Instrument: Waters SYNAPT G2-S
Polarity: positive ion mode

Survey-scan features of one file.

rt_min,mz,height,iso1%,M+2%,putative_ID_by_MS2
1.26,721.504,2.5e5,44,10,
1.26,663.451,2.4e5,41,9,Tris(2;4-di-tert-butylphenyl)phosphate; C42H63O4P [M+H]+
1.26,701.406,8.8e4,42,-,
1.26,581.240,7.6e4,-,-,
1.26,284.294,4.9e4,-,-,
1.26,607.389,3.3e4,38,-,
1.26,685.433,1.6e4,53,-,
1.26,750.519,6.8e3,-,-,
1.26,383.143,2.7e3,-,-,
1.26,681.482,2.2e3,-,-,
1.26,133.064,1.9e3,-,-,
1.26,457.273,1.7e3,-,-,
1.26,371.103,1.5e3,-,-,
1.34,523.301,7.0e3,-,-,
1.34,399.247,5.2e3,-,-,
1.34,401.265,3.1e3,-,-,
1.34,489.315,2.7e3,-,-,
1.34,256.263,2.3e3,-,-,
1.34,445.291,1.8e3,-,-,
1.34,119.086,1.6e3,-,-,
1.34,503.330,1.6e3,-,-,
1.34,561.375,1.5e3,-,-,
1.34,343.074,1.3e3,-,-,
1.34,430.243,1.3e3,-,-,
1.40,167.994,2.0e4,-,-,
1.40,105.070,8.2e3,-,-,
1.40,611.354,7.7e3,-,-,
1.40,567.327,3.3e3,-,-,
1.40,665.422,2.9e3,-,-,
1.40,577.367,2.8e3,-,-,
1.40,533.346,1.9e3,-,-,
1.40,621.390,1.8e3,-,-,
1.40,679.439,1.4e3,-,-,
1.40,591.388,1.4e3,-,-,
1.48,441.129,2.0e4,-,-,
1.48,119.049,3.0e3,-,-,
1.48,302.268,2.6e3,-,-,
1.48,347.182,1.5e3,-,-,
1.54,302.917,6.0e3,-,-,
1.54,304.915,3.7e3,-,-,
1.54,369.383,2.4e3,-,-,
1.60,272.294,4.3e3,-,-,
1.60,388.392,4.1e3,-,-,
1.60,295.209,2.1e3,-,-,
1.60,781.149,2.1e3,-,-,
1.60,311.203,2.1e3,-,-,
1.60,313.323,1.5e3,-,-,
1.60,214.252,1.3e3,-,-,
1.60,702.400,1.3e3,-,-,
1.69,284.331,1.5e5,18,-,
1.69,304.282,8.3e3,-,-,
1.69,346.309,2.6e3,-,-,
1.74,286.310,7.1e3,-,-,
1.83,230.248,4.9e4,15,-,
1.83,258.278,2.8e4,-,-,
1.83,268.263,5.7e3,-,-,
1.83,786.592,3.8e3,-,-,
1.83,102.092,2.2e3,-,-,
1.83,324.324,2.0e3,-,-,
1.83,608.386,1.5e3,-,-,
1.89,381.250,2.1e4,-,-,
1.89,226.180,1.8e4,-,-,
1.89,240.232,1.6e4,-,-,
1.89,209.153,1.4e4,-,-,
1.89,395.167,3.1e3,-,-,
1.89,256.964,2.0e3,-,-,
1.89,308.185,1.6e3,-,-,
1.89,309.217,1.5e3,-,-,
1.89,214.038,1.3e3,-,-,
1.89,325.210,1.3e3,-,-,
1.97,203.150,5.8e3,-,-,
1.97,750.559,2.8e3,-,-,
2.03,845.692,2.6e3,-,-,
2.08,829.661,1.9e3,61,46,
2.16,816.651,1.5e3,-,-,
2.16,844.676,1.3e3,-,-,
2.22,425.137,1.8e3,-,-,
2.22,762.224,1.5e3,-,-,
2.36,815.647,1.7e3,-,-,
2.50,233.078,1.5e3,-,-,
2.56,536.163,3.4e3,-,-,
2.56,365.156,3.0e3,-,-,
2.64,230.248,4.9e3,-,-,
2.64,402.357,1.4e3,-,-,
2.78,613.180,2.0e3,-,-,
2.92,722.518,1.8e3,-,-,
2.92,298.920,1.6e3,-,-,
3.04,610.182,1.0e4,-,-,
3.32,751.239,1.6e3,-,-,
3.40,612.180,4.6e3,-,-,
3.40,326.377,3.1e3,-,-,
3.40,321.130,2.8e3,-,-,
3.60,831.678,1.9e3,-,-,
3.65,112.896,5.1e3,-,-,
3.79,705.129,2.1e3,-,-,
3.87,611.182,6.1e3,-,-,
3.87,334.337,2.8e3,-,-,
3.87,114.893,2.5e3,-,-,
3.87,139.915,2.4e3,-,-,
4.13,375.213,1.3e3,-,-,
4.27,258.279,3.0e3,-,-,
4.27,409.182,2.4e3,-,-,
4.27,240.268,2.4e3,-,-,
4.27,781.146,2.1e3,-,-,
4.27,836.242,1.5e3,-,-,
4.35,346.310,1.5e3,35,-,
4.47,277.104,2.2e3,-,-,
4.69,226.180,3.7e3,-,-,
4.83,817.651,1.3e3,-,-,
4.88,829.664,2.0e3,-,-,
4.88,751.236,1.7e3,64,-,
4.88,497.233,1.3e3,-,-,
4.94,381.250,6.9e3,-,-,
4.94,465.343,1.6e3,-,-,
4.94,846.695,1.3e3,-,-,
4.94,437.312,1.3e3,-,-,
5.02,409.281,3.2e3,27,-,
5.16,209.154,2.7e3,-,-,
5.30,841.662,1.6e3,-,-,
5.36,831.679,1.7e3,-,-,
5.70,375.347,2.9e3,41,-,
5.70,843.679,2.1e3,-,-,
5.70,261.130,1.4e3,-,-,
5.78,803.647,1.3e3,-,-,
6.03,382.253,1.5e3,-,-,
6.17,613.229,2.7e3,36,68,
6.17,276.158,1.6e3,-,-,
6.25,551.305,5.3e3,44,-,
6.45,761.210,1.8e3,-,-,
6.65,361.331,3.3e3,23,-,
6.92,222.170,1.7e3,-,-,
7.06,178.144,3.4e3,-,-,
7.12,284.136,6.5e4,12,7,
7.12,360.175,4.3e3,16,-,
7.12,225.063,3.8e3,14,-,
7.12,111.092,2.6e3,-,-,
7.12,323.195,2.1e3,-,-,
7.12,170.129,2.0e3,-,-,
7.12,209.089,1.8e3,-,-,
7.12,385.280,1.7e3,-,-,
7.12,129.103,1.5e3,-,-,
7.20,268.163,6.8e3,18,-,
7.20,203.150,3.9e3,-,-,
7.20,116.071,2.2e3,-,-,
7.20,829.653,1.3e3,-,-,
7.26,246.181,3.1e5,11,1,
7.26,217.105,3.3e3,-,-,
7.26,228.170,2.5e3,-,-,
7.26,701.406,2.4e3,50,34,
7.26,762.219,2.3e3,-,-,
7.26,281.050,2.1e3,-,-,
7.26,226.144,2.0e3,-,-,
7.26,233.078,1.6e3,-,-,
7.26,204.113,1.4e3,-,-,
7.32,100.076,1.0e4,5,-,
7.32,146.165,2.6e3,-,-,
7.32,309.218,2.5e3,-,-,
7.32,322.212,2.3e3,-,-,
7.32,779.147,2.2e3,71,-,
7.32,252.171,2.1e3,-,-,
7.32,290.207,1.7e3,-,-,
7.32,731.134,1.5e3,36,-,
7.40,118.087,9.7e3,-,-,
7.40,189.135,9.4e3,-,-,
7.40,156.042,2.7e3,-,-,
7.40,762.215,2.5e3,36,-,
7.40,429.239,1.8e3,-,-,
7.40,803.654,1.5e3,-,-,
7.46,162.113,2.1e4,9,-,
7.46,103.039,2.1e3,-,-,
7.46,817.662,1.9e3,-,-,
7.46,174.124,1.8e3,-,-,
7.46,831.672,1.8e3,-,-,
7.46,102.092,1.6e3,-,-,
7.46,397.255,1.3e3,-,-,
7.54,832.237,2.3e4,79,71,
7.54,308.217,5.2e3,-,-,
7.54,121.040,5.0e3,-,-,
7.54,194.154,4.2e3,-,-,
7.54,355.069,3.4e3,37,-,
7.54,199.132,3.3e3,15,-,
7.54,298.187,2.8e3,-,-,
7.54,239.113,2.7e3,-,-,
7.54,429.087,2.0e3,-,-,
7.54,297.216,1.6e3,-,-,
7.54,341.017,1.4e3,33,-,
7.60,176.128,3.5e3,-,-,
7.60,663.454,3.0e3,-,-,
7.68,222.170,4.4e3,-,-,
7.68,104.107,1.6e3,-,-,
7.74,721.503,4.8e3,-,-,
7.74,347.316,3.7e3,-,-,
7.80,178.144,9.1e3,-,-,
8.08,134.118,1.2e4,8,-,
8.08,124.025,3.8e3,-,-,
8.08,140.002,1.5e3,-,-,
8.08,170.165,1.5e3,-,-,
8.16,330.157,6.9e3,19,-,
8.16,200.176,4.3e3,-,-,
8.16,292.201,3.9e3,21,-,
8.16,160.902,2.8e3,-,-,
8.16,567.303,1.7e3,-,-,
8.16,129.103,1.6e3,-,-,
8.16,275.175,1.3e3,-,-,
8.22,176.875,4.5e3,-,-,
8.22,256.964,3.9e3,-,-,
8.22,164.128,3.0e3,-,-,
8.27,190.144,3.5e3,-,-,
8.27,245.233,1.9e3,-,-,
8.27,240.986,1.6e3,-,-,
8.35,112.112,7.0e3,9,-,
8.35,129.139,6.8e3,9,-,
8.35,171.149,4.7e3,10,-,
8.35,287.243,3.0e3,-,-,
8.35,395.204,2.7e3,-,-,
8.35,217.104,2.5e3,-,-,
8.35,146.165,2.5e3,-,-,
8.35,178.873,1.4e3,-,-,
8.35,261.130,1.3e3,-,-,
8.41,385.280,3.5e3,-,-,
8.41,139.051,1.9e3,-,-,
8.41,721.513,1.5e3,-,-,
8.49,369.175,8.2e3,21,-,
8.49,308.217,4.2e3,-,-,
8.49,121.040,1.4e3,-,-,
8.55,224.128,2.9e3,-,-,
8.55,189.134,2.3e3,-,-,
8.55,151.626,1.6e3,-,-,
8.55,243.170,1.4e3,-,-,
8.63,836.234,3.9e3,-,-,
8.63,203.150,2.1e3,-,-,
8.63,429.241,2.1e3,31,-,
8.63,285.142,1.5e3,-,-,
8.63,803.644,1.5e3,-,-,
8.63,457.270,1.4e3,-,-,
8.63,666.328,1.4e3,134,-,
8.69,832.237,2.2e4,79,69,
8.69,762.215,2.9e3,-,-,
8.69,340.222,2.0e3,-,-,
8.69,252.123,1.5e3,-,-,
8.69,841.663,1.4e3,67,-,
8.75,194.154,4.3e3,18,-,
8.75,262.128,1.7e3,-,-,
8.75,334.337,1.4e3,-,-,
8.83,179.128,2.5e3,-,-,
8.83,843.678,2.0e3,-,-,
8.83,323.195,1.8e3,-,-,
8.83,164.092,1.7e3,-,-,
8.83,837.241,1.6e3,-,-,
8.83,148.097,1.5e3,-,-,
8.83,831.677,1.4e3,65,-,
8.83,829.664,1.3e3,-,-,
8.89,357.249,7.5e4,17,-,
8.89,663.451,2.9e3,-,-,
8.89,763.215,1.5e3,-,-,
8.97,761.217,6.6e3,-,-,
8.97,375.222,4.9e3,21,-,
8.97,209.154,3.5e3,-,-,
8.97,455.283,2.5e3,43,-,
8.97,354.202,2.1e3,-,-,
8.97,297.217,1.7e3,-,-,
9.03,758.218,2.1e4,74,-,
9.03,429.087,2.1e3,-,-,
9.03,837.231,1.7e3,-,-,
9.03,817.663,1.6e3,-,-,
9.03,319.148,1.4e3,-,-,
9.12,169.134,5.1e3,-,-,
9.12,308.185,2.8e3,-,-,
9.12,229.154,2.0e3,-,-,
9.12,359.254,1.9e3,-,-,
9.12,815.648,1.6e3,49,-,
9.12,226.144,1.5e3,-,-,
9.12,666.657,1.3e3,-,-,
9.17,835.235,7.8e3,-,-,
9.17,228.170,1.7e3,-,-,
9.23,194.117,4.0e3,-,-,
9.23,281.050,2.5e3,-,-,
9.23,341.017,1.6e3,33,-,
9.32,762.210,2.9e3,-,-,
9.32,442.745,2.5e3,-,-,
9.32,612.180,1.4e3,39,-,
9.37,252.170,1.3e3,-,-,
9.46,762.216,3.4e3,-,-,
9.46,143.118,2.4e3,-,-,
9.46,133.086,1.4e3,-,-,
9.52,760.217,1.3e4,-,-,
9.52,188.139,1.2e4,17,-,
9.52,550.331,1.7e3,39,-,
9.60,796.904,2.0e3,61,-,
9.60,611.182,1.8e3,-,-,
9.60,443.247,1.6e3,-,-,
9.66,571.835,4.8e3,74,-,
9.66,828.296,2.0e3,-,-,
9.72,192.123,3.1e3,-,-,
9.72,283.166,2.7e3,-,-,
9.72,349.160,1.8e3,-,-,
9.72,428.284,1.7e3,35,-,
9.80,187.144,2.4e3,-,-,
9.80,722.506,2.4e3,-,-,
9.80,664.454,1.5e3,-,-,
9.86,381.078,9.7e3,15,-,
9.86,365.104,4.8e3,-,-,
9.86,309.217,2.1e3,-,-,
9.86,385.128,1.9e3,-,-,
9.94,333.085,4.3e3,-,-,
10.00,610.181,3.1e3,-,-,
10.08,408.232,4.6e3,23,-,
10.08,173.129,2.2e3,-,-,
10.14,296.065,4.5e4,9,8,
10.14,104.107,2.0e4,-,-,
10.14,258.109,1.7e4,11,-,C8H21NO6P+
10.14,236.992,7.2e3,-,-,
10.14,280.094,6.3e3,-,-,
10.14,191.139,4.2e3,-,-,
10.14,255.134,2.6e3,-,-,
10.14,221.017,1.3e3,-,-,
10.20,260.196,4.3e3,23,-,
10.20,323.195,1.5e3,-,-,
10.34,474.752,4.7e3,50,-,
10.34,390.185,4.4e3,25,-,
10.34,144.102,2.2e3,-,-,
10.42,427.251,1.7e3,43,-,
10.48,236.149,1.6e3,-,-,
10.56,751.236,1.3e3,-,-,
10.62,369.249,4.1e4,22,3,
10.62,276.144,1.7e4,-,-,
10.62,262.128,2.2e3,-,-,
10.62,536.317,1.6e3,66,-,
10.62,652.860,1.5e3,89,-,
10.68,298.186,3.6e3,-,-,
10.68,239.113,3.6e3,-,-,
10.68,687.198,2.9e3,-,-,
10.68,145.098,1.5e3,-,-,
10.76,627.198,4.5e3,27,-,
10.82,175.119,2.0e4,8,-,
10.82,279.685,1.4e4,37,-,
10.82,511.296,9.6e3,59,-,
10.82,116.071,3.3e3,-,-,
10.82,309.165,2.7e3,-,-,
10.82,296.294,2.1e3,-,-,
10.82,130.098,1.8e3,-,-,
10.82,291.154,1.5e3,-,-,
10.82,404.286,1.4e3,-,-,
10.82,327.200,1.3e3,-,-,
10.90,240.232,1.3e4,14,-,
10.90,258.110,9.4e3,-,-,C8H21NO6P+
10.90,273.107,8.0e3,-,-,
10.90,291.118,6.3e3,-,-,
10.90,184.073,5.8e3,-,-,
10.90,226.180,5.4e3,-,-,
10.90,144.066,5.2e3,-,-,
10.90,268.263,4.5e3,21,-,
10.90,225.086,4.5e3,-,-,
10.90,309.128,3.6e3,-,-,
10.90,208.060,3.0e3,-,-,
10.90,297.144,2.9e3,24,-,
10.90,343.295,2.4e3,-,-,
10.90,751.227,2.1e3,-,-,
10.90,110.072,1.9e3,-,-,
10.90,434.739,1.9e3,64,-,
10.90,150.113,1.9e3,-,-,
10.90,234.097,1.8e3,-,-,
10.90,324.325,1.7e3,-,-,
10.90,130.050,1.6e3,-,-,
10.90,371.326,1.5e3,-,-,
10.90,216.087,1.5e3,-,-,
10.90,145.061,1.4e3,-,-,
10.90,237.159,1.3e3,-,-,
10.90,238.118,1.3e3,-,-,
10.90,156.077,1.3e3,-,-,
10.96,310.200,3.1e3,-,-,
10.96,247.093,2.4e3,-,-,
10.96,166.107,1.9e3,-,-,
10.96,318.129,1.8e3,-,-,
10.96,508.757,1.5e3,-,-,
10.96,230.096,1.3e3,-,-,
11.04,158.093,2.9e3,-,-,
11.10,261.144,7.4e4,-,-,
11.10,550.125,9.2e3,-,-,
11.16,348.070,7.4e4,11,-,
11.16,136.062,3.4e4,-,-,
11.16,363.088,2.9e4,-,-,
11.16,426.047,2.6e3,-,-,
11.16,347.122,1.6e3,-,-,
11.25,356.071,1.9e3,-,-,
11.31,512.769,2.2e3,-,-,
11.39,519.311,2.1e3,47,-,
11.45,380.094,3.9e4,12,9,
11.45,364.120,6.5e3,-,-,
11.45,101.079,1.8e3,-,-,
11.53,247.094,2.8e3,-,-,
11.53,425.205,2.4e3,42,-,
11.53,437.260,2.1e3,-,-,
11.59,137.046,3.8e3,-,-,
11.59,381.250,1.3e3,-,-,
11.65,171.149,5.7e4,10,-,
11.73,188.176,5.4e4,10,-,
11.73,100.076,2.9e4,-,-,
11.73,399.186,2.1e3,-,-,
11.73,356.190,1.7e3,-,-,
